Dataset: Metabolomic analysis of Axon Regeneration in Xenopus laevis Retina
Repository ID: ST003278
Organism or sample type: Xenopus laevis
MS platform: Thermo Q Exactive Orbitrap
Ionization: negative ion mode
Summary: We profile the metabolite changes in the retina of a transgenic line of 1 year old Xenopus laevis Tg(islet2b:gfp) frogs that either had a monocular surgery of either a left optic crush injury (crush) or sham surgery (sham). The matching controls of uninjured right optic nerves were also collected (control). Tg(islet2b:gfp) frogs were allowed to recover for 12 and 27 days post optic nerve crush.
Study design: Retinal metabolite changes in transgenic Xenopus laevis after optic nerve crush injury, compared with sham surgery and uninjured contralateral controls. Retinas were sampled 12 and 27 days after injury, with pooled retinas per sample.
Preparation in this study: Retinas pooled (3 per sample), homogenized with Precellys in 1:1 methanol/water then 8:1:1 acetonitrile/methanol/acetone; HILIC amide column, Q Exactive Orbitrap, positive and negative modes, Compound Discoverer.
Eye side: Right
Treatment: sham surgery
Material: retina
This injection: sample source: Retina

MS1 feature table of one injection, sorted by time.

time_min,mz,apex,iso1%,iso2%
1.62,200.1189,1.3e5,-,-
1.62,193.8151,1.2e5,-,-
1.62,224.8033,1.2e5,-,-
1.62,139.0010,1.1e5,-,-
1.62,244.8069,6.0e4,-,-
1.62,246.8051,5.9e4,-,-
1.62,218.8169,4.0e4,-,-
1.62,200.8050,3.1e4,-,-
1.62,105.9593,2.8e4,-,-
1.62,135.0749,2.6e4,-,-
1.62,156.0558,1.9e4,-,-
1.62,373.1337,1.9e4,-,-
1.62,197.8123,1.4e4,-,-
1.62,229.7909,1.3e4,-,-
1.62,314.7293,1.2e4,-,-
1.62,301.1002,8.7e3,-,-
1.62,187.8651,8.0e3,-,-
1.62,148.9057,6.9e3,-,-
1.62,437.2218,6.6e3,-,-
1.62,155.8767,6.1e3,-,-
1.62,87.7264,5.9e3,-,-
1.62,134.8686,5.3e3,-,-
1.62,308.9642,5.0e3,-,-
1.62,220.0994,4.8e3,-,-
1.62,100.9031,4.5e3,-,-
1.63,112.9866,2.7e4,-,-
1.63,748.3593,1.4e4,-,-
1.63,310.7336,8.2e3,-,-
1.63,364.0987,4.3e3,-,-
1.65,144.9909,3.2e4,-,-
1.67,112.9823,2.8e4,-,-
1.67,135.9700,1.7e4,-,-
1.67,177.8649,8.3e3,-,-
1.67,167.8359,6.6e3,-,-
1.74,176.8167,2.0e5,-,-
1.74,193.8151,9.5e4,-,-
1.74,112.9965,5.8e3,-,-
1.74,112.9885,4.2e3,-,-
1.76,190.9280,1.2e5,-,-
1.76,185.8651,9.2e4,-,-
1.76,331.6554,2.7e4,-,-
1.76,329.6576,2.5e4,-,-
1.76,236.0957,1.1e4,-,-
1.76,197.8025,8.9e3,-,-
1.76,169.8329,7.8e3,-,-
1.76,87.7196,5.6e3,-,-
1.76,245.9887,5.3e3,-,-
1.76,112.9754,5.2e3,-,-
1.76,112.9967,4.7e3,-,-
1.76,112.9953,4.6e3,-,-
1.76,116.0205,4.4e3,-,-
1.76,179.8618,4.1e3,-,-
1.81,138.8593,2.6e5,-,-
1.81,191.8548,2.2e5,-,-
1.81,159.8688,2.1e5,-,-
1.81,186.0016,1.9e5,-,-
1.81,139.0011,1.8e5,-,-
1.81,178.8799,1.7e5,-,-
1.81,68.9945,1.7e5,-,-
1.81,185.8653,1.7e5,-,-
1.81,182.8101,1.6e5,-,-
1.81,189.9312,1.5e5,-,-
1.81,114.0164,1.4e5,-,-
1.81,172.0916,1.3e5,-,-
1.81,148.0066,1.3e5,-,-
1.81,123.9011,1.3e5,-,-
1.81,328.1284,1.1e5,16,-
1.81,212.8845,1.1e5,-,-
1.81,193.8151,1.1e5,-,-
1.81,227.7939,1.1e5,23,-
1.81,170.8703,1.0e5,-,-
1.81,164.0042,9.8e4,-,-
1.81,191.0001,9.6e4,-,-
1.81,372.1304,9.5e4,-,-
1.81,159.8780,9.5e4,-,-
1.81,172.0837,9.3e4,-,-
1.81,146.9379,9.0e4,-,-
1.81,300.0971,8.8e4,11,-
1.81,82.9706,8.6e4,-,-
1.81,386.0753,8.5e4,-,-
1.81,197.8895,8.2e4,-,-
1.81,172.0910,7.6e4,-,-
1.81,594.3230,7.6e4,22,-
1.81,314.1128,7.5e4,12,-
1.81,186.8973,7.4e4,-,-
1.81,144.9909,6.8e4,-,-
1.81,135.9701,6.7e4,-,-
1.81,141.8673,6.6e4,-,-
1.81,213.8830,6.4e4,-,-
1.81,135.0750,6.3e4,-,-
1.81,158.8461,6.2e4,-,-
1.81,345.1840,6.0e4,19,-
1.81,255.8224,5.9e4,-,-
1.81,277.1311,5.8e4,-,-
1.81,161.8751,5.5e4,-,-
1.81,255.7709,5.5e4,-,-
1.81,257.8195,5.4e4,-,-
1.81,172.8673,5.4e4,-,-
1.81,125.8993,5.2e4,17,30
1.81,107.9927,5.2e4,-,-
1.81,138.0047,4.9e4,-,-
1.81,210.8839,4.8e4,-,-
1.81,128.9587,4.8e4,-,-
1.81,305.9638,4.6e4,-,-
1.81,179.9023,4.4e4,-,-
1.81,307.9611,4.3e4,-,-
1.81,129.0549,4.3e4,-,-
1.81,207.9185,4.3e4,-,-
1.81,172.0928,4.2e4,-,-
1.81,206.0126,4.2e4,-,-
1.81,249.0997,4.1e4,-,-
1.81,263.1154,4.1e4,-,-
1.81,143.8644,4.0e4,-,-
1.81,146.9652,3.9e4,-,-
1.81,168.8866,3.8e4,-,-
1.81,276.7141,3.6e4,-,-
1.81,260.1409,3.6e4,-,-
1.81,336.0783,3.6e4,18,-
1.81,129.9749,3.6e4,-,-
1.81,256.0498,3.4e4,-,-
1.81,278.7120,3.4e4,-,-
1.81,145.9410,3.4e4,-,-
1.81,264.1358,3.4e4,-,-
1.81,287.0784,3.4e4,18,-
1.81,381.1607,3.4e4,-,-
1.81,232.1092,3.3e4,-,-
1.81,231.9318,3.2e4,-,-
1.81,172.0937,3.1e4,-,-
1.81,308.1718,3.1e4,-,-
1.81,224.9088,3.1e4,-,-
1.81,161.8417,3.1e4,-,-
1.81,105.9594,3.0e4,-,-
1.81,166.8326,3.0e4,-,-
1.81,257.7684,2.8e4,-,-
1.81,121.9122,2.7e4,-,-
1.81,186.8637,2.7e4,-,-
1.81,111.0190,2.7e4,-,-
1.81,248.9607,2.7e4,-,-
1.81,125.8982,2.6e4,-,-
1.81,299.7207,2.5e4,-,-
1.81,182.8963,2.4e4,-,-
1.81,211.0649,2.3e4,-,-
1.81,362.1020,2.3e4,-,-
1.81,258.9162,2.3e4,-,-
1.81,236.0810,2.3e4,-,-
1.81,126.8801,2.3e4,-,-
1.81,172.1108,2.3e4,-,-
1.81,122.8932,2.2e4,-,-
1.81,190.0037,2.2e4,-,-
1.81,188.9327,2.2e4,-,-
1.81,165.9024,2.1e4,-,-
1.81,182.9880,2.1e4,-,-
1.81,169.8736,2.1e4,-,-
1.81,163.8388,2.1e4,-,-
1.81,210.8671,2.0e4,-,-
1.81,199.8866,2.0e4,-,-
1.81,238.8584,2.0e4,-,-
1.81,332.1233,1.9e4,-,-
1.81,126.9213,1.8e4,-,-
1.81,309.9588,1.8e4,-,-
1.81,172.0805,1.7e4,-,-
1.81,274.7164,1.7e4,-,-
1.81,378.1505,1.7e4,-,-
1.81,156.8729,1.6e4,-,-
1.81,146.9075,1.6e4,-,-
1.81,302.1516,1.6e4,-,-
1.81,110.9747,1.5e4,-,-
1.81,206.9215,1.5e4,-,-
1.81,174.8644,1.5e4,-,-
1.81,236.0960,1.5e4,-,-
1.81,196.8926,1.5e4,-,-
1.81,265.8777,1.5e4,-,-
1.81,248.8873,1.5e4,-,-
1.81,119.9460,1.4e4,-,-
1.81,171.8704,1.4e4,-,-
1.81,258.0468,1.4e4,-,-
1.81,247.8101,1.3e4,-,-
1.81,240.8556,1.3e4,-,-
1.81,197.9629,1.3e4,-,-
1.81,287.1517,1.3e4,-,-
1.81,257.9193,1.2e4,-,-
1.81,197.8125,1.2e4,-,-
1.81,202.1082,1.2e4,-,-
1.81,108.9346,1.2e4,-,-
1.81,368.0842,1.1e4,-,-
1.81,183.8479,1.1e4,-,-
1.81,161.8646,1.1e4,-,-
1.81,292.8967,1.1e4,-,-
1.81,115.0390,1.1e4,-,-
1.81,318.0874,1.1e4,-,-
1.81,195.8157,9.7e3,-,-
1.81,325.8337,9.2e3,-,-
1.81,231.0710,9.1e3,-,-
1.81,275.9064,9.1e3,-,-
1.81,440.1178,8.8e3,-,-
1.81,100.9039,8.5e3,-,-
1.81,158.0716,8.4e3,-,-
1.81,383.1576,8.4e3,-,-
1.81,174.9554,8.2e3,-,-
1.81,167.9005,8.1e3,-,-
1.81,71.5204,7.9e3,-,-
1.81,181.8993,7.7e3,-,-
1.81,242.8962,7.6e3,-,-
1.81,202.8022,7.4e3,-,-
1.81,231.8182,7.2e3,-,-
1.81,131.0354,6.1e3,-,-
1.81,512.2954,5.9e3,-,-
1.81,419.2207,5.7e3,-,-
1.81,423.2330,5.7e3,-,-
1.81,165.8358,5.6e3,-,-
1.81,280.9830,5.2e3,-,-
1.83,201.8213,1.6e5,-,-
1.83,199.8232,1.1e5,-,-
1.83,391.1895,6.1e4,-,-
1.83,258.8297,3.9e4,-,-
1.83,438.2436,8.9e3,-,-
1.83,433.2363,6.8e3,-,-
1.83,133.9909,6.7e3,-,-
1.83,130.9915,5.5e3,-,-
1.86,288.7565,6.5e3,-,-
1.88,80.9736,2.8e5,-,-
1.88,186.1031,1.1e5,-,-
1.88,182.8099,9.9e4,-,-
1.88,139.0009,5.9e4,-,-
1.88,176.8195,7.7e3,-,-
1.88,636.3697,6.6e3,-,-
1.88,87.7225,6.6e3,-,-
1.88,91.8758,6.0e3,-,-
1.93,160.8417,1.7e5,-,-
1.95,105.9592,1.7e4,-,-
1.97,233.8082,2.7e5,-,-
1.97,182.8099,2.5e5,-,-
1.97,201.8212,2.2e5,-,-
1.97,78.9176,7.7e4,-,-
1.97,107.9927,6.5e4,-,-
1.97,250.7390,6.2e4,-,-
1.97,135.9700,5.7e4,-,-
1.97,156.0559,4.0e4,-,-
1.97,252.7368,3.3e4,-,-
1.97,277.7581,3.2e4,-,-
1.97,248.7410,3.0e4,-,-
1.97,210.7832,2.5e4,-,-
1.97,188.8435,1.9e4,-,-
1.97,288.0880,1.3e4,-,-
1.97,232.8109,1.2e4,-,-
1.97,299.7717,8.8e3,-,-
1.97,281.7148,8.1e3,-,-
1.97,202.8021,4.9e3,-,-
1.98,82.9706,2.2e5,-,-
1.98,68.9944,1.8e5,-,-
1.98,331.6554,4.2e4,-,-
1.98,329.6574,3.0e4,-,-
1.98,333.6533,1.8e4,-,-
1.98,165.9022,1.6e4,-,-
1.98,327.6597,1.2e4,-,-
1.98,213.9822,1.2e4,-,-
1.98,362.9700,1.1e4,-,-
1.98,84.9894,1.0e4,-,-
1.98,254.7340,1.0e4,-,-
1.98,209.0039,9.8e3,-,-
1.98,112.9721,8.7e3,-,-
1.98,286.7083,8.2e3,-,-
1.98,208.9875,7.8e3,-,-
1.98,366.6112,7.1e3,-,-
1.98,160.9944,5.6e3,-,-
1.98,230.9858,5.0e3,-,-
2.02,221.8002,2.7e5,-,-
2.02,199.8232,2.1e5,-,-
2.02,173.0844,1.6e5,-,-
2.02,172.0827,9.9e4,-,-
2.02,138.8592,8.7e4,-,-
2.02,172.0904,6.6e4,-,-
2.02,129.9748,2.9e4,-,-
2.02,167.8507,2.8e4,-,-
2.02,161.8416,2.7e4,-,-
2.02,320.6635,2.7e4,-,-
2.02,258.9160,2.5e4,-,-
2.02,290.7546,1.5e4,-,-
2.02,102.9556,1.4e4,-,-
2.02,253.0176,1.1e4,-,-
2.02,303.7666,9.5e3,-,-
2.02,383.1574,8.6e3,-,-
2.02,368.6092,5.8e3,-,-
2.02,518.0743,4.6e3,-,-
2.02,266.7619,4.5e3,-,-
2.04,82.9529,5.1e4,-,-
2.04,258.9847,1.7e4,-,-
2.04,291.7001,1.6e4,-,-
2.04,262.7668,1.2e4,-,-
2.04,270.7744,8.5e3,-,-
2.04,87.7271,8.4e3,-,-
2.04,231.8181,8.0e3,-,-
2.04,228.0511,7.2e3,-,-
2.04,356.6810,6.3e3,-,-
2.05,87.7212,5.9e3,-,-
2.11,157.8703,2.7e5,-,-
2.11,82.9530,1.8e5,-,-
2.11,78.9177,1.4e5,-,-
2.11,80.9155,1.4e5,-,-
2.11,107.9928,9.5e4,-,-
2.11,305.9638,7.6e4,-,-
2.11,332.1235,6.7e4,-,-
2.11,102.9558,4.3e4,-,-
2.11,146.9070,4.1e4,-,-
2.11,98.9057,3.7e4,-,-
2.11,294.9825,3.5e4,-,-
2.11,248.8873,2.9e4,-,-
2.11,257.9196,2.7e4,-,-
2.11,268.1826,2.7e4,-,-
2.11,335.8626,2.2e4,-,-
2.11,261.1441,1.6e4,-,-
2.11,220.0975,1.6e4,-,-
2.12,170.8704,2.8e5,-,-
2.12,191.0002,2.7e5,-,-
2.12,315.6943,2.7e5,-,-
2.12,146.9380,2.6e5,-,-
2.12,256.0500,2.6e5,-,-
2.12,125.8994,2.4e5,-,-
2.12,345.1841,2.4e5,20,-
2.12,158.8461,2.3e5,-,-
2.12,227.7939,2.3e5,22,-
2.12,594.3236,2.3e5,25,-
2.12,193.8153,2.2e5,-,-
2.12,142.8959,2.2e5,-,-
2.12,235.9264,2.2e5,-,-
2.12,135.0750,2.2e5,-,-
2.12,207.8366,2.2e5,-,-
2.12,124.9235,2.1e5,-,-
2.12,126.9214,2.1e5,-,-
2.12,205.8395,2.0e5,-,-
2.12,258.8300,2.0e5,-,-
2.12,159.8782,1.9e5,-,-
2.12,300.0973,1.9e5,-,-
2.12,314.1130,1.9e5,-,-
2.12,386.0755,1.9e5,-,-
2.12,244.9856,1.8e5,-,-
2.12,264.1360,1.8e5,-,-
2.12,257.8197,1.8e5,-,-
2.12,141.8674,1.8e5,-,-
2.12,125.8983,1.8e5,-,-
2.12,172.8673,1.8e5,-,-
2.12,128.9587,1.7e5,-,-
2.12,260.8280,1.7e5,-,-
2.12,206.0128,1.7e5,-,-
2.12,309.7003,1.7e5,-,-
2.12,255.8226,1.6e5,-,-
2.12,250.7393,1.6e5,-,-
2.12,283.7103,1.5e5,-,-
2.12,212.8847,1.5e5,-,-
2.12,372.1307,1.4e5,-,-
2.12,246.8054,1.4e5,-,-
2.12,244.8071,1.4e5,-,-
2.12,169.8493,1.3e5,-,-
2.12,138.0048,1.3e5,-,-
2.12,168.9890,1.3e5,-,-
2.12,161.8753,1.3e5,-,-
2.12,105.9594,1.3e5,-,-
2.12,144.9911,1.3e5,-,-
2.12,210.8839,1.2e5,-,-
2.12,172.0935,1.2e5,-,-
2.12,276.7144,1.2e5,-,-
2.12,172.1104,1.2e5,-,-
2.12,289.7033,1.2e5,-,-
2.12,336.0785,1.2e5,-,-
2.12,192.9286,1.1e5,-,-
2.12,320.6641,1.1e5,-,-
2.12,278.7120,1.1e5,-,-
2.12,145.9411,1.1e5,-,-
2.12,143.8645,1.1e5,-,-
2.12,210.7836,1.1e5,-,-
2.12,166.8327,1.1e5,-,-
2.12,252.7371,1.0e5,-,-
2.12,129.0549,1.0e5,-,-
2.12,277.1311,1.0e5,-,-
2.12,287.0786,9.5e4,-,-
2.12,287.1520,9.4e4,-,-
2.12,146.9653,9.4e4,-,-
2.12,121.9122,9.3e4,-,-
2.12,165.9025,9.3e4,-,-
2.12,228.9942,9.1e4,-,-
2.12,322.6619,8.9e4,-,-
2.12,248.9608,8.8e4,-,-
2.12,167.8510,8.8e4,-,-
2.12,194.9884,8.7e4,-,-
2.12,277.7585,8.5e4,-,-
2.12,144.8942,8.4e4,-,-
2.12,299.7208,8.3e4,-,-
2.12,129.9750,8.0e4,-,-
2.12,188.9328,8.0e4,-,-
2.12,263.1156,7.9e4,-,-
2.12,344.9795,7.8e4,-,-
2.12,202.7960,7.8e4,-,-
2.12,179.9025,7.7e4,-,-
2.12,258.0468,7.7e4,-,-
2.12,144.8536,7.7e4,-,-
2.12,381.1608,7.6e4,-,-
2.12,218.8173,7.6e4,-,-
2.12,248.7413,7.5e4,-,-
2.12,249.0998,7.5e4,-,-
2.12,258.9164,7.3e4,-,-
